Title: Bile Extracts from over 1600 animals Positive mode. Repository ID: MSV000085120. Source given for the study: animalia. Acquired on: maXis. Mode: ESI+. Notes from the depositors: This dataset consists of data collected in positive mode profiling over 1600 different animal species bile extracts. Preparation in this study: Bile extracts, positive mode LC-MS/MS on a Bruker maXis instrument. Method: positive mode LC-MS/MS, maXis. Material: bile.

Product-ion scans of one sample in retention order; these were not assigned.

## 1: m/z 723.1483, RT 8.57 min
pic 146.976 intensité 10,
pic 158.964 intensité 23,
pic 184.074 intensité 100,
pic 186.078 intensité 15,
pic 200.953 intensité 11,
pic 208.204 intensité 7,
pic 216.930 intensité 6,
pic 226.949 intensité 18,
pic 244.978 intensité 9,
pic 282.168 intensité 5,
pic 310.916 intensité 5,
pic 316.886 intensité 5,
pic 386.917 intensité 5,
pic 404.716 intensité 6,
pic 448.948 intensité 9,
pic 538.839 intensité 5,
pic 540.474 intensité 11,
pic 541.422 intensité 10,
pic 542.498 intensité 17,
pic 543.485 intensité 10,
pic 664.428 intensité 6,
pic 664.476 intensité 6,
pic 666.418 intensité 6,
pic 666.501 intensité 9,
pic 667.460 intensité 6,
pic 721.420 intensité 5,
pic 721.444 intensité 8,
pic 721.529 intensité 18

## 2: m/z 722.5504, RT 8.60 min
pic 104.110 intensité 4,
pic 106.956 intensité 3,
pic 146.980 intensité 7,
pic 158.963 intensité 10,
pic 174.953 intensité 7,
pic 184.072 intensité 100,
pic 185.076 intensité 11,
pic 200.954 intensité 22,
pic 209.199 intensité 5,
pic 226.952 intensité 7,
pic 242.932 intensité 5,
pic 243.947 intensité 4,
pic 244.848 intensité 4,
pic 244.971 intensité 8,
pic 252.875 intensité 5,
pic 313.245 intensité 5,
pic 336.923 intensité 7,
pic 378.916 intensité 4,
pic 539.527 intensité 6,
pic 540.459 intensité 5,
pic 540.501 intensité 4,
pic 542.473 intensité 10,
pic 664.438 intensité 5,
pic 665.455 intensité 4,
pic 666.394 intensité 4,
pic 666.488 intensité 5,
pic 720.486 intensité 4,
pic 722.550 intensité 88

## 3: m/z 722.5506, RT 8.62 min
pic 146.981 intensité 5,
pic 158.964 intensité 4,
pic 174.953 intensité 5,
pic 184.072 intensité 43,
pic 184.972 intensité 2,
pic 185.067 intensité 2,
pic 200.954 intensité 8,
pic 216.924 intensité 1,
pic 226.957 intensité 2,
pic 242.937 intensité 2,
pic 244.977 intensité 4,
pic 270.978 intensité 2,
pic 310.914 intensité 2,
pic 324.818 intensité 2,
pic 336.925 intensité 2,
pic 352.899 intensité 1,
pic 378.915 intensité 2,
pic 380.928 intensité 2,
pic 447.815 intensité 1,
pic 538.514 intensité 2,
pic 539.505 intensité 2,
pic 540.486 intensité 3,
pic 542.491 intensité 3,
pic 653.369 intensité 2,
pic 661.443 intensité 1,
pic 664.475 intensité 4,
pic 719.488 intensité 2,
pic 722.551 intensité 100

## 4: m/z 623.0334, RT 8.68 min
pic 168.009 intensité 6,
pic 200.949 intensité 14,
pic 226.950 intensité 6,
pic 248.978 intensité 5,
pic 311.282 intensité 5,
pic 311.949 intensité 8,
pic 331.956 intensité 17,
pic 352.949 intensité 10,
pic 353.953 intensité 8,
pic 371.968 intensité 6,
pic 373.969 intensité 6,
pic 393.969 intensité 12,
pic 395.968 intensité 11,
pic 413.977 intensité 19,
pic 415.969 intensité 12,
pic 456.001 intensité 14,
pic 457.971 intensité 7,
pic 457.993 intensité 9,
pic 475.993 intensité 24,
pic 477.991 intensité 42,
pic 478.974 intensité 6,
pic 495.986 intensité 6,
pic 519.998 intensité 7,
pic 540.007 intensité 100,
pic 541.013 intensité 9,
pic 558.018 intensité 36,
pic 559.016 intensité 7,
pic 623.038 intensité 88

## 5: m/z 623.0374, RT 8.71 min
pic 125.992 intensité 10,
pic 158.968 intensité 12,
pic 216.920 intensité 20,
pic 226.952 intensité 19,
pic 245.942 intensité 9,
pic 252.871 intensité 8,
pic 267.944 intensité 8,
pic 286.036 intensité 7,
pic 287.947 intensité 10,
pic 289.944 intensité 14,
pic 290.923 intensité 7,
pic 291.940 intensité 7,
pic 338.330 intensité 8,
pic 371.954 intensité 8,
pic 393.965 intensité 26,
pic 411.986 intensité 8,
pic 413.972 intensité 27,
pic 415.968 intensité 21,
pic 455.991 intensité 35,
pic 457.994 intensité 7,
pic 475.992 intensité 29,
pic 477.988 intensité 29,
pic 493.999 intensité 7,
pic 540.010 intensité 100,
pic 541.012 intensité 11,
pic 558.006 intensité 28,
pic 602.036 intensité 9,
pic 623.034 intensité 99

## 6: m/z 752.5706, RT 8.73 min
pic 158.955 intensité 8,
pic 174.937 intensité 3,
pic 184.068 intensité 7,
pic 200.950 intensité 12,
pic 216.924 intensité 13,
pic 218.912 intensité 3,
pic 226.937 intensité 10,
pic 244.939 intensité 3,
pic 286.974 intensité 4,
pic 310.931 intensité 5,
pic 336.926 intensité 4,
pic 341.989 intensité 3,
pic 349.079 intensité 3,
pic 404.995 intensité 3,
pic 411.184 intensité 3,
pic 413.267 intensité 6,
pic 420.910 intensité 3,
pic 434.774 intensité 3,
pic 460.950 intensité 3,
pic 462.901 intensité 3,
pic 488.900 intensité 4,
pic 560.266 intensité 5,
pic 588.870 intensité 3,
pic 721.395 intensité 3,
pic 752.569 intensité 100

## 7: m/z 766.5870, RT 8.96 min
pic 146.983 intensité 3,
pic 158.964 intensité 9,
pic 166.087 intensité 3,
pic 200.948 intensité 10,
pic 203.058 intensité 5,
pic 226.951 intensité 34,
pic 244.986 intensité 2,
pic 253.879 intensité 2,
pic 296.911 intensité 2,
pic 310.928 intensité 4,
pic 336.932 intensité 4,
pic 356.903 intensité 2,
pic 368.863 intensité 3,
pic 368.901 intensité 2,
pic 394.882 intensité 3,
pic 423.282 intensité 3,
pic 430.920 intensité 3,
pic 498.912 intensité 3,
pic 560.245 intensité 7,
pic 600.380 intensité 2,
pic 623.507 intensité 3,
pic 638.459 intensité 4,
pic 697.523 intensité 3,
pic 698.528 intensité 3,
pic 749.526 intensité 2,
pic 763.461 intensité 2,
pic 766.580 intensité 100

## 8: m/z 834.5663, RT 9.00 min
pic 146.982 intensité 5,
pic 158.965 intensité 7,
pic 184.078 intensité 7,
pic 184.888 intensité 4,
pic 200.954 intensité 10,
pic 218.950 intensité 4,
pic 226.910 intensité 9,
pic 226.953 intensité 53,
pic 294.952 intensité 7,
pic 326.902 intensité 6,
pic 336.920 intensité 5,
pic 354.894 intensité 4,
pic 359.883 intensité 4,
pic 362.922 intensité 8,
pic 373.224 intensité 4,
pic 394.879 intensité 5,
pic 430.921 intensité 5,
pic 502.250 intensité 4,
pic 560.261 intensité 5,
pic 652.585 intensité 6,
pic 766.396 intensité 7,
pic 766.440 intensité 5,
pic 766.579 intensité 100,
pic 767.489 intensité 9,
pic 767.576 intensité 55,
pic 768.545 intensité 10,
pic 768.612 intensité 8,
pic 769.592 intensité 6

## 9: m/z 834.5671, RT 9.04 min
pic 146.973 intensité 6,
pic 158.968 intensité 10,
pic 164.996 intensité 7,
pic 184.072 intensité 25,
pic 200.956 intensité 27,
pic 216.926 intensité 9,
pic 218.077 intensité 7,
pic 218.905 intensité 6,
pic 226.948 intensité 84,
pic 232.918 intensité 6,
pic 242.950 intensité 6,
pic 291.923 intensité 8,
pic 362.931 intensité 22,
pic 368.880 intensité 7,
pic 394.880 intensité 6,
pic 430.887 intensité 10,
pic 430.916 intensité 10,
pic 560.258 intensité 9,
pic 652.601 intensité 8,
pic 697.512 intensité 8,
pic 697.553 intensité 8,
pic 766.436 intensité 8,
pic 766.579 intensité 100,
pic 767.597 intensité 39,
pic 768.597 intensité 11,
pic 776.571 intensité 11,
pic 777.543 intensité 7,
pic 778.573 intensité 7

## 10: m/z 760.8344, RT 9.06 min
pic 95.083 intensité 6,
pic 120.968 intensité 10,
pic 121.103 intensité 5,
pic 158.965 intensité 16,
pic 164.012 intensité 18,
pic 184.075 intensité 15,
pic 199.989 intensité 5,
pic 200.953 intensité 25,
pic 216.922 intensité 46,
pic 218.910 intensité 10,
pic 226.951 intensité 100,
pic 284.919 intensité 5,
pic 285.004 intensité 5,
pic 305.222 intensité 5,
pic 310.921 intensité 5,
pic 336.933 intensité 12,
pic 362.919 intensité 8,
pic 404.843 intensité 6,
pic 420.885 intensité 13,
pic 421.912 intensité 5,
pic 560.254 intensité 5,
pic 561.245 intensité 5,
pic 582.457 intensité 5,
pic 599.452 intensité 6,
pic 621.426 intensité 5,
pic 621.494 intensité 10,
pic 623.475 intensité 6,
pic 719.454 intensité 10

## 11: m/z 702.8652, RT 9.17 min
pic 129.973 intensité 3,
pic 148.020 intensité 3,
pic 158.963 intensité 27,
pic 159.971 intensité 3,
pic 176.079 intensité 5,
pic 184.087 intensité 5,
pic 200.944 intensité 7,
pic 226.952 intensité 100,
pic 227.963 intensité 4,
pic 233.115 intensité 3,
pic 236.992 intensité 4,
pic 309.662 intensité 3,
pic 362.921 intensité 11,
pic 371.860 intensité 3,
pic 429.326 intensité 3,
pic 430.913 intensité 9,
pic 489.366 intensité 3,
pic 683.670 intensité 3,
pic 699.510 intensité 3,
pic 700.543 intensité 4

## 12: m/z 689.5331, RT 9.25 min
pic 135.123 intensité 4,
pic 158.944 intensité 3,
pic 158.963 intensité 6,
pic 179.059 intensité 4,
pic 184.072 intensité 18,
pic 195.095 intensité 4,
pic 216.914 intensité 8,
pic 223.061 intensité 4,
pic 226.950 intensité 16,
pic 349.228 intensité 4,
pic 351.252 intensité 25,
pic 352.253 intensité 6,
pic 407.228 intensité 3,
pic 407.287 intensité 4,
pic 408.264 intensité 4,
pic 435.263 intensité 5,
pic 576.399 intensité 5,
pic 686.384 intensité 4,
pic 686.441 intensité 6,
pic 686.500 intensité 4,
pic 686.580 intensité 6,
pic 687.387 intensité 5,
pic 687.483 intensité 8,
pic 687.536 intensité 9,
pic 687.581 intensité 6,
pic 689.534 intensité 100
